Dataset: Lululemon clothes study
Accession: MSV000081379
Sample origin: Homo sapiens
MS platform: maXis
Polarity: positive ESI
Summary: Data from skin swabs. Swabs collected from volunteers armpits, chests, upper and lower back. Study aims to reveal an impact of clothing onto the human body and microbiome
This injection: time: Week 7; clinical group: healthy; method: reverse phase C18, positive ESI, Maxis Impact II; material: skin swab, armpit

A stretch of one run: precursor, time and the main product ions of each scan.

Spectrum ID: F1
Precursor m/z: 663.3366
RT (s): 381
# mass/charge;RelativeIntensity
663.3359;100
543.3885;18
544.3860;8
239.0905;4
283.1122;3
562.4006;3
499.3591;3
576.2922;3
386.8773;3
310.1282;3
660.3322;3
369.1645;3
456.3109;3
561.3974;3

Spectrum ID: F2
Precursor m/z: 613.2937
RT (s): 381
# mass/charge;RelativeIntensity
613.2944;100
401.2558;24
233.0685;22
534.3434;16
251.0801;16
489.3066;15
533.3345;15
301.1314;14
464.2835;14
380.0452;12
594.7574;12
467.2318;12
533.4019;11
375.2472;11

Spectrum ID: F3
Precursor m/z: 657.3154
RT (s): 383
# mass/charge;RelativeIntensity
657.3181;100
561.3975;87
562.3992;23
533.3369;21
277.0863;17
563.4088;17
577.3578;15
189.0448;14
476.6887;14
251.0925;13
577.3976;13
489.3133;11
259.0843;10
381.1948;10

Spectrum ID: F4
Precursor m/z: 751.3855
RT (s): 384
# mass/charge;RelativeIntensity
751.3828;100
631.4360;36
650.4508;14
632.4426;12
287.1422;10
318.8994;7
672.5067;7
339.1476;6
590.3159;6
609.9172;6
731.4655;6
735.0084;6
324.0195;6
367.2822;5

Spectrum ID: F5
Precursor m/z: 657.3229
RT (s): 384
# mass/charge;RelativeIntensity
657.3181;100
561.3965;73
251.0817;40
562.3931;40
562.4349;34
233.0644;31
277.0982;25
439.7032;25
577.3741;25
259.0850;22
401.2589;22
234.0819;20
269.1825;20
207.0515;19

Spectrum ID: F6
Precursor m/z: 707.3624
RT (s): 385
# mass/charge;RelativeIntensity
707.3625;100
587.4141;6
605.4312;4
239.0884;3
589.4052;3
627.4819;2
499.8070;2
606.4456;2
705.2684;2
303.1043;2
543.3438;2
627.4526;2
217.1428;2
629.4647;2

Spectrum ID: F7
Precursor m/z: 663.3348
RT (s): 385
# mass/charge;RelativeIntensity
663.3381;100
543.3884;16
239.0904;8
563.4018;6
177.1291;6
416.2355;6
327.2039;5
543.3438;5
583.4368;5
318.0221;5
543.7122;5
383.2157;5
661.4650;5
370.8806;4

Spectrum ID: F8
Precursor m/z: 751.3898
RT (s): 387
# mass/charge;RelativeIntensity
751.3876;100
631.4367;17
632.4523;13
633.4464;7
561.6428;7
495.5244;6
651.4506;6
632.3762;6
650.4567;6
608.3111;5
254.8461;5
631.3638;5
286.1785;5
310.1660;5

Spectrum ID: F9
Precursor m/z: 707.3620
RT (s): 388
# mass/charge;RelativeIntensity
707.3616;100
587.4140;15
588.4265;10
691.4143;10
93.0720;8
506.6732;8
574.7870;6
588.3952;6
607.4270;6
429.1733;6
605.4065;6
613.3311;6
530.2786;5
589.4241;5

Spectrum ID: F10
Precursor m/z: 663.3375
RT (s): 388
# mass/charge;RelativeIntensity
663.3356;100
543.3872;20
567.0926;11
213.2224;11
415.2812;11
233.9603;10
309.1285;9
545.3990;9
661.4019;9
451.0679;9
530.7969;9
331.1711;8
581.6011;8
249.1179;8

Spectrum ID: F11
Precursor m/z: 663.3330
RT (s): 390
# mass/charge;RelativeIntensity
663.3392;100
647.0590;17
353.2242;14
420.1986;13
543.3857;13
609.2845;12
289.1781;12
361.2981;12
335.3341;12
364.2643;11
483.1462;11
264.9006;10
661.3413;10
321.2232;9

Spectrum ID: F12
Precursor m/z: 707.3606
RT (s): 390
# mass/charge;RelativeIntensity
707.3629;100
587.4132;27
446.4743;17
375.0422;16
549.9344;15
588.3933;15
385.2890;15
451.3265;15
343.0213;13
215.1083;13
451.2250;12
283.1111;11
353.1531;11
363.2768;11

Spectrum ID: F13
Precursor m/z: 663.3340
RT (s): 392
# mass/charge;RelativeIntensity
663.3348;100
263.1886;20
530.7973;20
455.2099;17
455.2423;17
545.1808;17
405.1096;16
516.7599;15
528.7942;15
437.1813;14
351.1909;13
426.2412;13
543.3796;13
257.0030;13

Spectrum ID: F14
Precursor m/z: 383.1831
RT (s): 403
# mass/charge;RelativeIntensity
383.1802;100
279.1303;21
242.2846;17
334.8593;15
252.2960;14
90.9762;13
358.0416;13
359.2598;11
359.9168;11
282.0927;10
365.1685;9
366.3225;9
328.7000;3

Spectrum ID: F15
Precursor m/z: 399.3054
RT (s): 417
# mass/charge;RelativeIntensity
399.3079;100
311.2984;45
303.2806;17
329.0547;17
383.1770;15
177.1558;14
397.1980;14
147.0656;13
297.2597;13
312.2965;13
311.2508;11
380.2395;10
311.7851;6

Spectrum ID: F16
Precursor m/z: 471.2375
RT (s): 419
# mass/charge;RelativeIntensity
471.2358;100
469.2737;19
87.0404;12
133.0858;12
142.9384;11
333.2288;11
218.9334;11
303.2288;10
351.2799;10
233.0654;9
428.0062;9
268.3012;9
228.9068;5

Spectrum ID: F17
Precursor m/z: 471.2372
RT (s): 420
# mass/charge;RelativeIntensity
471.2359;100
391.2714;19
177.1157;12
318.0644;10
448.0990;10
382.7515;10
283.2244;8
169.0312;7
202.0292;7
227.1026;7
391.3551;7
159.0090;6
403.2792;6
469.2004;6

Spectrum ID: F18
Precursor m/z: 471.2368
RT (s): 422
# mass/charge;RelativeIntensity
471.2388;100
392.3336;19
391.3434;12
160.9590;10
303.1844;8
348.2639;8
173.1079;7
401.3109;7
333.8115;7
391.3008;7
196.1235;6
195.0624;5
265.2508;5
391.2733;5

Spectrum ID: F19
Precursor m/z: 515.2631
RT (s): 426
# mass/charge;RelativeIntensity
515.2617;100
435.3708;29
371.6669;16
513.2524;13
314.2121;13
239.1518;12
330.1823;12
513.3461;11
404.2518;10
275.0829;9
177.1155;9
330.3054;8
496.8104;8
398.4152;8

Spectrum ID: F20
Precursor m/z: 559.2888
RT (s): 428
# mass/charge;RelativeIntensity
559.2882;100
554.2988;14
272.7788;14
331.1779;12
294.1701;10
523.7678;10
440.3299;9
541.3690;8
449.2421;8
480.3952;8
487.0312;8
174.1019;7
439.3416;7
411.2364;7

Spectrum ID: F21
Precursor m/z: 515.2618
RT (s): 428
# mass/charge;RelativeIntensity
515.2649;100
435.3651;28
133.0851;19
311.2084;17
436.3735;12
201.1360;12
435.3303;12
239.8207;11
435.2761;11
429.2807;10
283.1693;10
225.1085;10
277.2209;10
501.1970;9

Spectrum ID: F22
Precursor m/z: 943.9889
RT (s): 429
# mass/charge;RelativeIntensity
943.9966;100
941.6410;61
515.2639;29
313.1788;24
559.2957;24
597.2659;24
237.1881;23
325.2041;23
911.9621;22
240.9168;20
413.3142;20
569.2193;20
245.0641;18
471.2263;18

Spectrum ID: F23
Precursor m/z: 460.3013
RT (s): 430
# mass/charge;RelativeIntensity
460.2981;100
449.8088;65
210.1196;47
111.1181;45
117.0910;45
178.1139;41
259.1785;41
351.1984;41
133.1114;40
315.2230;40
166.0928;38
457.3540;38
287.1092;35
329.1631;35

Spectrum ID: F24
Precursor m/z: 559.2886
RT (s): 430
# mass/charge;RelativeIntensity
559.2899;100
395.3054;7
298.0431;6
283.1412;5
489.8358;5
426.3852;5
557.2719;5
480.3923;5
161.0246;5
412.2798;5
240.1603;4
455.3512;4
239.0875;4
360.7720;4

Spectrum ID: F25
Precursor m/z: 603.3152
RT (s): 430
# mass/charge;RelativeIntensity
603.3156;100
483.3636;24
499.3578;9
175.1259;8
410.3533;8
285.1284;7
599.8877;7
479.3453;7
524.4209;7
257.1467;6
480.3486;6
601.3763;6
201.1474;6
523.3361;6

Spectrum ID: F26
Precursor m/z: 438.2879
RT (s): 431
# mass/charge;RelativeIntensity
438.2906;100
400.3300;30
133.0861;26
254.0996;26
286.7077;25
329.1920;24
142.0994;23
184.8897;23
298.2013;23
314.2090;23
383.7698;23
219.0075;22
283.0909;21
201.1276;21

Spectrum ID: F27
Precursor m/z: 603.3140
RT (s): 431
# mass/charge;RelativeIntensity
603.3149;100
483.3631;9
484.3613;5
565.3765;4
177.1104;4
265.1010;4
283.1942;4
326.2495;4
189.0046;4
221.0749;4
215.0173;3
389.0852;3
524.3557;3
199.0905;3

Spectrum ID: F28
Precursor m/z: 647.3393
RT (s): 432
# mass/charge;RelativeIntensity
647.3420;100
527.3898;16
528.3915;5
529.4043;5
195.0523;4
353.1785;4
483.3405;4
239.0887;4
199.0258;4
184.8606;4
311.1834;4
391.0990;4
451.1054;4
567.3806;4

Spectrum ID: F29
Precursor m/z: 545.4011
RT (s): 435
# mass/charge;RelativeIntensity
545.4049;100
343.3049;18
337.0964;18
239.9101;15
483.3032;15
139.0511;13
347.2124;13
202.1653;12
322.8488;12
501.9640;12
269.2515;12
293.1740;12
311.2996;12
350.8399;12

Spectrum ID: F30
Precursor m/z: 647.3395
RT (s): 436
# mass/charge;RelativeIntensity
647.3411;100
527.3939;18
528.4045;6
370.3630;6
217.1780;5
262.0880;5
347.2051;5
484.1925;5
583.9570;5
347.2522;4
543.3852;4
555.2753;4
568.4404;4
213.0829;4

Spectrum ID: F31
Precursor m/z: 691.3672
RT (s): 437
# mass/charge;RelativeIntensity
691.3679;100
571.4189;18
239.0838;8
572.4125;7
612.4597;6
317.2093;6
573.4206;6
435.4838;5
483.3702;5
265.1006;5
589.4293;5
112.9159;5
203.1093;5
611.4623;5

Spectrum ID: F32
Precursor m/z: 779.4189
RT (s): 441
# mass/charge;RelativeIntensity
779.4200;100
678.4619;10
659.4695;9
266.1200;9
579.4268;8
699.5298;8
213.0187;8
184.0789;8
768.5378;7
611.4034;7
660.4799;7
392.2774;6
133.0858;6
341.3075;6

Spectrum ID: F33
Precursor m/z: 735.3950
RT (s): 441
# mass/charge;RelativeIntensity
735.3962;100
615.4456;23
195.1455;9
166.1285;9
251.1871;8
367.2763;7
634.4756;7
287.1459;7
378.2262;7
633.4878;7
501.1298;7
506.3369;7
323.2603;6
325.1069;6

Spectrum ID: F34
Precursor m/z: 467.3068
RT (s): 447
# mass/charge;RelativeIntensity
467.3116;100
115.1293;28
456.3139;21
465.3212;21
144.0857;21
281.2602;21
456.8203;19
464.8359;19
177.1128;19
83.0806;18
275.2178;16
365.7050;16
427.3796;16
211.2346;15

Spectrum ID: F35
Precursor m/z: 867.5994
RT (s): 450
# mass/charge;RelativeIntensity
867.6010;100
863.6534;6
363.1624;5
380.9539;4
175.0833;4
502.1781;4
775.3331;4
134.0918;4
865.6028;4
234.0882;4
817.8895;4
863.5828;4
230.0805;3
417.1744;3

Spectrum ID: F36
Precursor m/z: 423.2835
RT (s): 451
# mass/charge;RelativeIntensity
423.2836;100
173.1312;35
323.3214;29
177.1079;27
162.9101;25
90.0461;24
405.1815;22
255.2690;21
330.8958;21
416.2599;18
240.9199;17
236.9397;16
133.0906;14
378.2380;14

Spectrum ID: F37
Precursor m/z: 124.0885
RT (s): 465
# mass/charge;RelativeIntensity
124.0862;100
123.0698;28
124.0593;27
123.0935;18

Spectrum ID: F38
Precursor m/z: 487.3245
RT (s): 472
# mass/charge;RelativeIntensity
487.3299;100
133.0893;32
97.0975;27
423.7903;23
173.1576;22
485.3490;21
89.0587;20
212.8825;20
274.2516;20
351.1849;19
177.1160;18
329.1884;17
165.1676;16
341.2788;16

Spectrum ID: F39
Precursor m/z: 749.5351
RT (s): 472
# mass/charge;RelativeIntensity
749.5378;100
177.1054;25
661.3308;25
747.3986;24
721.4246;23
747.6600;22
436.9399;21
746.4462;20
688.7783;19
746.3428;17
192.1501;14
300.3027;14
491.8521;14
647.1094;14

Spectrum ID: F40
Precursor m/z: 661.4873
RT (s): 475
# mass/charge;RelativeIntensity
661.4869;100
447.3205;12
137.0647;11
628.3767;11
274.1890;10
283.0710;10
265.1002;10
487.3401;10
349.2643;9
582.4474;9
387.2421;9
486.2812;9
603.3951;9
622.4254;9

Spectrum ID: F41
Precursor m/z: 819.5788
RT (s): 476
# mass/charge;RelativeIntensity
819.5795;100
815.6229;6
646.4715;6
133.0402;5
172.1110;5
585.9708;5
455.2356;5
490.3032;5
815.3924;4
727.1004;4
812.5402;4
133.0861;4
816.5870;4
104.0750;4

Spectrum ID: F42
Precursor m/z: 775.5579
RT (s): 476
# mass/charge;RelativeIntensity
775.5552;100
742.5449;6
579.3323;5
653.5899;5
772.6638;5
425.7441;5
771.6234;5
760.5169;4
418.1111;4
547.2430;4
289.0799;4
584.3088;4
693.9100;4
601.5181;4

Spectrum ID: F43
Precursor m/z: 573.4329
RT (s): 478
# mass/charge;RelativeIntensity
573.4319;100
322.8953;21
536.9996;19
103.0777;18
228.1815;16
354.3250;15
391.3475;14
539.9896;14
540.6886;14
179.1091;13
571.2307;13
251.1620;12
507.4041;12
547.7595;12

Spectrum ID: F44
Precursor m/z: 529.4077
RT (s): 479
# mass/charge;RelativeIntensity
529.4095;100
364.3096;22
491.3264;17
514.3317;12
482.7607;10
527.3480;9
414.7864;7
371.4561;5

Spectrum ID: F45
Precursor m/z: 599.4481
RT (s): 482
# mass/charge;RelativeIntensity
599.4489;100
283.2716;13
133.0905;12
581.7115;12
154.1550;12
345.2892;11
596.3799;10
397.1046;10
546.4739;10
571.6830;10
375.1883;9
462.7355;9
226.9498;9
517.3754;9

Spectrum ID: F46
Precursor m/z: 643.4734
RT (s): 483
# mass/charge;RelativeIntensity
643.4750;100
551.3921;23
467.8262;20
121.0130;18
545.0042;17
283.1613;17
115.0792;13
598.6201;13
331.2148;13
544.9438;13
563.3858;13
641.9404;13
184.9043;12
447.3045;12

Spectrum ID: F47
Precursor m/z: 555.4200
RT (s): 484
# mass/charge;RelativeIntensity
555.4220;100
516.3392;11
285.2899;10
175.1339;9
283.1379;9
117.0889;8
507.2971;8
538.4319;7
220.9806;7
291.1523;6
375.8332;6
536.5389;6
524.8224;6
480.2440;5

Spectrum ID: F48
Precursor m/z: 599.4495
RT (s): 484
# mass/charge;RelativeIntensity
599.4511;100
301.2180;15
452.7279;14
417.0123;13
117.1018;13
597.8555;12
198.1114;11
420.7702;11
485.7410;11
582.4810;11
355.2820;10
546.4907;10
326.7865;10
301.1696;9

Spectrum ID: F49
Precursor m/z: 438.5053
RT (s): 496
# mass/charge;RelativeIntensity
438.5024;100
123.1187;18
214.2535;17
436.3744;14
185.8942;12
240.8523;12
426.2746;12
139.1382;10
398.3246;10
322.8351;8
436.4284;7
423.3071;6
392.9060;4

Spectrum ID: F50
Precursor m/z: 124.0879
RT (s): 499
# mass/charge;RelativeIntensity
124.0864;100
107.0601;11

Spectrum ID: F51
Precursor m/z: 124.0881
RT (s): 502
# mass/charge;RelativeIntensity
124.0855;100
123.0929;33
124.1061;22
123.0523;18
124.0240;14
124.0595;14

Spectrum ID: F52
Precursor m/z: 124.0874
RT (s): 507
# mass/charge;RelativeIntensity
124.0876;100
121.1071;14

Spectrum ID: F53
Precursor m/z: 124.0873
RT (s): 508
# mass/charge;RelativeIntensity
124.0877;100
107.0602;11

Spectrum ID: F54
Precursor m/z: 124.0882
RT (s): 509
# mass/charge;RelativeIntensity
124.0877;100
123.0905;42
124.1194;15
124.0351;6

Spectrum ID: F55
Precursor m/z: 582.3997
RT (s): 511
# mass/charge;RelativeIntensity
582.4033;100
579.9525;28
416.1709;19
571.9217;18
579.9172;17
298.2563;16
428.3078;15
312.3268;15
316.2952;14
101.1019;14
173.1529;14
285.8115;14
296.1038;14
115.1122;13

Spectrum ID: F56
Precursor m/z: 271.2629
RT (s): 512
# mass/charge;RelativeIntensity
271.2635;100
123.1229;13
80.9509;12
90.9327;11
153.1281;11
237.8756;11
184.8960;10

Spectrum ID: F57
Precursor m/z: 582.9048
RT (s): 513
# mass/charge;RelativeIntensity
582.9052;100
173.1532;49
580.9219;31
247.1356;28
579.9277;26
330.2444;25
347.9145;25
414.4380;21
580.5216;21
115.1041;19
147.0487;18
372.2551;18
173.1183;17
562.6441;17

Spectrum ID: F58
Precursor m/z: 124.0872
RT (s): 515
# mass/charge;RelativeIntensity
124.0865;100
108.3499;3

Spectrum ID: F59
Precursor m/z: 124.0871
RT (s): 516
# mass/charge;RelativeIntensity
124.0864;100
123.0918;31
124.0418;22

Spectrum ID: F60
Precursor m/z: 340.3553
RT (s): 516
# mass/charge;RelativeIntensity
340.3564;100
181.8812;23
277.1649;20
338.0821;17
80.9420;17
321.3232;15
338.3568;11
326.8153;5

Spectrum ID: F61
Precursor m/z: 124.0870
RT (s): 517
# mass/charge;RelativeIntensity
124.0872;100
123.0921;12
124.0387;10
123.5588;6

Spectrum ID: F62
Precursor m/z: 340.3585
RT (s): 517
# mass/charge;RelativeIntensity
340.3557;100
303.3160;19
267.2654;16
99.0816;13
129.1254;12
296.2956;11
338.2687;10
180.2010;3

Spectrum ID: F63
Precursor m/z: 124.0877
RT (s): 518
# mass/charge;RelativeIntensity
124.0885;100
107.0602;12

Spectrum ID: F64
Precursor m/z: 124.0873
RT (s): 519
# mass/charge;RelativeIntensity
124.0872;100
82.8722;10

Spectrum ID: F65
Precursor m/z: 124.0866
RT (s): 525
# mass/charge;RelativeIntensity
124.0862;100
115.9383;2

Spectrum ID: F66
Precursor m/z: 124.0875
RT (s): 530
# mass/charge;RelativeIntensity
124.0877;100
100.9056;11

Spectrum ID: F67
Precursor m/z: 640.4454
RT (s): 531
# mass/charge;RelativeIntensity
640.4442;100
81.0316;19
99.0836;16
173.1523;15
360.7532;11
456.4644;10
103.0738;10
175.1365;10
243.1726;9
483.3607;9
629.4254;9
629.9251;9
159.1299;9
505.3329;9

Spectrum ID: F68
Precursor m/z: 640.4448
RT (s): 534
# mass/charge;RelativeIntensity
640.4473;100
173.1540;36
117.0909;30
175.1344;18
101.0973;17
637.9822;17
184.8879;15
603.3748;11
233.1763;10
224.1713;10
604.3585;10
116.0782;9
456.3150;9
638.4601;9

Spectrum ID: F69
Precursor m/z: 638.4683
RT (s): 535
# mass/charge;RelativeIntensity
173.1518;100
638.4617;83
635.4746;70
233.1691;67
117.1146;63
140.9574;63
603.5950;59
157.1200;57
239.0842;56
81.0315;54
232.1757;54
456.3065;54
203.0668;52
214.1512;52

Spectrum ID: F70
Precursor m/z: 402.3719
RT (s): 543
# mass/charge;RelativeIntensity
402.3730;100
150.0953;39
184.8988;31
195.0790;28
234.1616;27
384.2419;26
151.0970;22
233.0354;20
364.3895;18
382.4171;18
313.1402;16

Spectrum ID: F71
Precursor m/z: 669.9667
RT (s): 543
# mass/charge;RelativeIntensity
669.9647;100
173.1539;15
667.4977;10
666.4758;8
666.9839;8
611.4390;8
289.2355;8
666.7107;7
272.1974;7
115.1109;6
312.2211;6
234.1585;6
617.4100;6
668.0463;6

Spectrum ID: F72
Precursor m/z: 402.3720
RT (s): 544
# mass/charge;RelativeIntensity
402.3685;100
309.2651;23
400.4014;21
400.4293;20
286.1076;19
353.7742;18
213.0335;9
126.0213;5

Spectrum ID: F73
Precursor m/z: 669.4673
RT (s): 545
# mass/charge;RelativeIntensity
669.4639;100
173.1539;27
666.1890;24
231.1939;22
666.4519;18
667.4879;15
214.1571;15
666.9870;15
117.0962;14
666.7202;13
483.0673;12
155.0664;12
620.2062;12
651.9870;12

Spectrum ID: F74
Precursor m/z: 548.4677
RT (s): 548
# mass/charge;RelativeIntensity
548.4655;100
326.3002;30
132.0561;28
234.1861;25
378.1983;24
127.0716;23
119.0859;23
279.2132;22
410.8564;22
117.0906;20
328.2774;20
291.2091;20
327.3075;20
545.3233;20

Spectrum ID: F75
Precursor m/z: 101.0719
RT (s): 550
# mass/charge;RelativeIntensity
101.0715;100
101.0539;37

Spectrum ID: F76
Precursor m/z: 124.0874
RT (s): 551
# mass/charge;RelativeIntensity
124.0871;100
106.0736;5

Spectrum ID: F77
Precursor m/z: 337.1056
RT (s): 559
# mass/charge;RelativeIntensity
337.1033;100
334.9693;24
244.8461;16
98.9271;5

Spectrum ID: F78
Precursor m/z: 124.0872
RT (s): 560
# mass/charge;RelativeIntensity
124.0868;100
123.0926;29
124.0373;20
123.9686;13

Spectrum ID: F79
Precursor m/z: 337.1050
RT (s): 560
# mass/charge;RelativeIntensity
337.1046;100
80.9472;32
237.1080;17
320.2843;15
335.2128;15
335.1837;14
280.2060;13

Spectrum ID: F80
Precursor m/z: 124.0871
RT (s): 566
# mass/charge;RelativeIntensity
124.0863;100
83.0756;13

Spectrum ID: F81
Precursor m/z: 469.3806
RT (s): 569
# mass/charge;RelativeIntensity
469.3766;100
287.1772;30
173.1503;23
466.5609;21
117.0926;19
187.1496;19
264.8635;19
467.5353;19
212.2369;17
291.2289;17
467.2597;16
451.3790;16
279.1794;13
300.9676;13

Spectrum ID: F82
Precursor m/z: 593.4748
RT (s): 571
# mass/charge;RelativeIntensity
593.4752;100
310.3136;20
163.1163;19
137.1323;14
80.9474;13
82.9430;12
533.4715;12
427.8466;11
455.0064;11
299.2616;10
496.3277;10
240.2716;10
310.2891;10
591.5185;10

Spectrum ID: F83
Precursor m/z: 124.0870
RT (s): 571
# mass/charge;RelativeIntensity
124.0855;100
83.0591;10

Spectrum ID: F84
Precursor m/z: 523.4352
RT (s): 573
# mass/charge;RelativeIntensity
190.9025;100
356.8187;61
463.1857;61
299.3578;54
185.0180;50
239.2568;48
325.8294;46
509.4252;45
460.7288;43
317.6601;38
290.8261;36
430.9453;36
74.8959;34
399.0320;34

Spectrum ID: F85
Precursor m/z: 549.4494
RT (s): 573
# mass/charge;RelativeIntensity
549.4495;100
536.9807;27
175.1467;21
246.2280;21
547.1858;20
337.1153;19
534.9751;19
547.4185;19
115.1102;18
165.1160;16
528.9902;16
543.9484;16
177.1422;15
143.0289;14

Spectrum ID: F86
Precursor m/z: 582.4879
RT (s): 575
# mass/charge;RelativeIntensity
582.4883;100
334.2698;19
175.1550;18
95.0790;15
219.0046;15
335.2715;15
334.3210;14
207.1425;13
335.3012;13
460.9471;13
497.0598;13
142.9387;12
354.2205;12
104.0608;12

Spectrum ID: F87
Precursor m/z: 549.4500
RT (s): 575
# mass/charge;RelativeIntensity
549.4458;100
513.2938;19
142.9363;17
347.1720;17
282.9871;16
283.2518;15
348.8326;14
298.3444;14
480.4186;14
101.0739;13
178.1539;11
400.3340;11
414.3366;11
354.3404;10

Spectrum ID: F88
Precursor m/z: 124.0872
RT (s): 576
# mass/charge;RelativeIntensity
124.0861;100
123.0937;19
124.1459;8
124.0418;6

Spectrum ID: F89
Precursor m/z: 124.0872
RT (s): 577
# mass/charge;RelativeIntensity
124.0876;100
123.0920;16
124.0402;12
124.2660;4

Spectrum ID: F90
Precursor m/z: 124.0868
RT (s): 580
# mass/charge;RelativeIntensity
124.0880;100
123.0931;23
124.0086;6
123.1386;6

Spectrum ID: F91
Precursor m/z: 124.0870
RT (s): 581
# mass/charge;RelativeIntensity
124.0872;100
124.1068;14
124.0308;9
123.0926;8
123.0503;4
